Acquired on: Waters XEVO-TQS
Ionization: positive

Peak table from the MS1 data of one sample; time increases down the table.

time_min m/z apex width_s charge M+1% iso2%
8.51 543.423 4.9e7 63 - - -
8.51 521.270 4.5e7 59 - - -
8.51 499.438 4.4e7 61 - - -
8.51 584.334 3.8e7 12 - - -
8.51 820.125 3.8e7 14 - - -
8.51 543.231 3.5e7 51 - - -
8.55 663.658 1.0e8 8 - - -
8.55 543.551 4.6e7 55 - - -
8.55 521.719 4.0e7 43 - - -
8.55 849.254 3.6e7 12 - - -
8.55 520.950 3.5e7 10 - - -
8.55 543.743 3.5e7 20 - - -
8.55 849.446 3.2e7 12 - - -
8.58 760.778 4.1e7 63 - - -
8.58 147.454 4.1e7 20 - - -
8.58 655.399 3.7e7 12 - - -
8.58 761.098 3.7e7 14 - - -
8.58 732.353 3.6e7 12 - - -
8.58 732.225 3.5e7 12 - - -
8.62 803.992 4.3e7 57 - - -
8.62 521.078 4.0e7 37 - - -
8.62 805.144 4.0e7 59 - - -
8.62 717.244 3.6e7 20 - - -
8.62 849.318 3.6e7 61 - - -
8.62 145.597 3.5e7 12 - - -
8.62 820.701 3.3e7 12 - - -
8.65 521.654 4.2e7 55 - - -
8.65 146.110 4.0e7 14 - - -
8.65 805.208 3.8e7 61 - - -
8.65 761.418 3.6e7 57 - - -
8.72 573.834 5.5e7 20 - - -
8.75 551.746 5.3e7 16 - - -
8.75 551.362 5.2e7 84 - - -
8.75 551.426 5.0e7 82 - - -
8.82 552.002 1.0e8 8 - - -
8.82 595.986 9.7e7 10 - - -
8.82 551.938 6.7e7 27 - - -
8.85 565.575 9.4e7 29 - - -
8.85 565.383 8.4e7 31 - - -
8.85 565.511 8.3e7 41 - - -
8.85 565.703 8.0e7 18 - - -
8.85 565.447 7.6e7 37 - - -
8.85 565.767 7.5e7 14 - - -
8.85 565.639 7.5e7 37 - - -
8.85 565.255 7.3e7 14 - - -
8.85 565.191 7.2e7 27 - - -
8.85 565.319 6.9e7 41 - - -
8.85 565.127 5.9e7 20 - - -
8.85 565.895 5.1e7 27 - - -
8.89 521.590 5.1e7 82 - - -
8.89 761.290 4.1e7 22 - - -
8.92 804.760 4.6e7 27 - - -
8.92 700.534 4.6e7 29 - - -
8.92 521.719 4.5e7 24 - - -
8.92 805.144 4.3e7 27 - - -
8.92 832.353 4.0e7 27 - - -
8.92 612.184 3.8e7 22 - - -
8.92 551.298 3.6e7 20 - - -
8.96 672.045 5.3e7 27 - - -
8.96 700.150 5.2e7 31 - - -
8.96 521.654 4.4e7 27 - - -
8.96 805.272 4.3e7 27 - - -
8.96 672.685 4.2e7 24 - - -
8.96 776.527 4.1e7 16 - - -
8.96 715.963 4.0e7 20 - - -
8.96 832.481 3.9e7 24 - - -
8.96 832.545 3.8e7 24 - - -
8.96 832.288 3.8e7 24 - - -
8.96 761.034 3.7e7 22 - - -
8.96 788.115 3.6e7 20 - - -
8.96 805.528 3.6e7 24 - - -
8.96 573.706 3.5e7 20 - - -
8.96 760.906 3.5e7 18 - - -
8.96 573.066 3.4e7 14 - - -
8.96 521.911 3.3e7 22 - - -
8.99 788.435 4.4e7 27 - - -
8.99 551.490 4.3e7 22 - - -
8.99 363.444 4.3e7 24 - - -
8.99 115.946 4.1e7 12 - - -
8.99 595.474 4.1e7 18 - - -
8.99 513.587 4.1e7 22 - - -
8.99 805.080 4.0e7 27 - - -
8.99 776.143 3.6e7 14 - - -
8.99 521.014 3.6e7 20 - - -
8.99 584.590 3.5e7 14 - - -
8.99 716.860 3.5e7 12 - - -
8.99 657.768 3.3e7 14 - - -
9.02 656.935 9.0e7 100 - - -
9.02 654.695 7.5e7 102 - - -
9.02 655.271 6.1e7 98 - - -
9.02 654.567 6.0e7 96 - - -
9.02 628.126 5.8e7 27 - - -
9.02 655.335 5.4e7 92 - - -
9.02 251.515 5.3e7 29 - - -
9.02 628.062 5.3e7 22 - - -
9.02 654.503 4.8e7 24 - - -
9.02 655.911 4.6e7 22 - - -
9.02 744.517 4.6e7 27 - - -
9.02 788.371 4.3e7 27 - - -
9.02 671.981 4.3e7 24 - - -
9.02 776.399 4.3e7 18 - - -
9.02 805.400 4.3e7 27 - - -
9.02 788.563 4.2e7 24 - - -
9.02 788.307 4.2e7 27 - - -
9.02 657.640 4.0e7 14 - - -
9.02 761.098 4.0e7 24 - - -
9.02 776.463 4.0e7 20 - - -
9.02 253.949 3.9e7 20 - - -
9.02 253.885 3.9e7 20 - - -
9.02 253.821 3.9e7 20 - - -
9.02 655.463 3.8e7 18 - - -
9.02 612.120 3.7e7 24 - - -
9.02 804.824 3.7e7 24 - - -
9.02 655.527 3.5e7 14 - - -
9.02 820.765 3.5e7 16 - - -
9.06 68.490 9.8e7 43 - - -
9.06 654.631 7.2e7 92 - - -
9.06 521.526 5.2e7 88 - - -
9.06 628.638 5.1e7 20 - - -
9.06 848.806 4.5e7 27 - - -
9.06 716.732 4.4e7 24 - - -
9.06 848.037 4.4e7 27 - - -
9.06 628.702 4.3e7 18 - - -
9.06 761.162 4.3e7 20 - - -
9.06 776.335 4.1e7 22 - - -
9.06 805.208 4.1e7 27 - - -
9.06 761.354 4.0e7 20 - - -
9.06 655.399 4.0e7 18 - - -
9.06 832.609 4.0e7 24 - - -
9.06 732.417 4.0e7 12 - - -
9.06 803.992 3.9e7 27 - - -
9.06 776.207 3.9e7 18 - - -
9.06 672.749 3.8e7 16 - - -
9.06 252.348 3.8e7 20 - - -
9.06 584.334 3.8e7 18 - - -
9.06 732.289 3.8e7 16 - - -
9.06 584.526 3.8e7 8 - - -
9.06 716.796 3.7e7 22 - - -
9.06 543.231 3.6e7 24 - - -
9.06 761.546 3.6e7 20 - - -
9.06 573.770 3.6e7 18 - - -
9.06 760.842 3.6e7 20 - - -
9.06 732.161 3.5e7 10 - - -
9.06 521.847 3.5e7 18 - - -
9.06 253.757 3.5e7 20 - - -
9.06 520.950 3.5e7 16 - - -
9.06 543.935 3.5e7 12 - - -
9.06 253.692 3.4e7 22 - - -
9.06 543.871 3.4e7 14 - - -
9.06 543.103 3.4e7 16 - - -
9.06 672.813 3.4e7 14 - - -
9.06 744.069 3.3e7 16 - - -
9.06 805.656 3.2e7 16 - - -
9.09 657.384 6.0e7 94 - - -
9.09 100.128 5.5e7 29 - - -
9.09 99.999 5.4e7 33 - - -
9.09 521.334 5.3e7 92 - - -
9.09 100.064 5.2e7 29 - - -
9.09 100.256 5.2e7 31 - - -
9.09 100.192 5.2e7 35 - - -
9.09 99.807 5.1e7 27 - - -
9.09 99.935 5.1e7 27 - - -
9.09 820.445 4.8e7 27 - - -
9.09 99.743 4.7e7 20 - - -
9.09 99.871 4.6e7 29 - - -
9.09 358.321 4.5e7 29 - - -
9.09 100.320 4.4e7 20 - - -
9.09 744.325 4.4e7 29 - - -
9.09 99.679 4.2e7 20 - - -
9.09 627.997 4.2e7 18 - - -
9.09 805.336 4.2e7 27 - - -
9.09 521.142 4.2e7 22 - - -
9.09 521.078 4.2e7 22 - - -
9.09 551.554 4.1e7 20 - - -
9.09 849.254 4.1e7 24 - - -
9.09 700.662 4.0e7 29 - - -
9.09 116.138 4.0e7 12 - - -
9.09 573.322 4.0e7 20 - - -
9.09 499.630 3.9e7 20 - - -
9.09 788.691 3.9e7 20 - - -
9.09 543.167 3.8e7 22 - - -
9.09 788.627 3.8e7 27 - - -
9.09 612.312 3.7e7 20 - - -
9.09 543.743 3.7e7 24 - - -
9.09 849.126 3.6e7 20 - - -
9.09 732.481 3.4e7 10 - - -
9.09 849.638 3.4e7 16 - - -
9.09 848.934 3.4e7 18 - - -
9.09 573.834 3.3e7 16 - - -
9.09 804.952 3.2e7 12 - - -
9.13 657.000 8.8e7 98 - - -
9.13 820.317 5.4e7 22 - - -
9.13 760.010 5.1e7 27 - - -
9.13 543.359 5.1e7 29 - - -
9.13 820.637 4.7e7 22 - - -
9.13 499.374 4.5e7 22 - - -
9.13 820.189 4.5e7 22 - - -
9.13 116.074 4.3e7 14 - - -
9.13 116.202 4.1e7 12 - - -
9.13 115.882 4.1e7 16 - - -
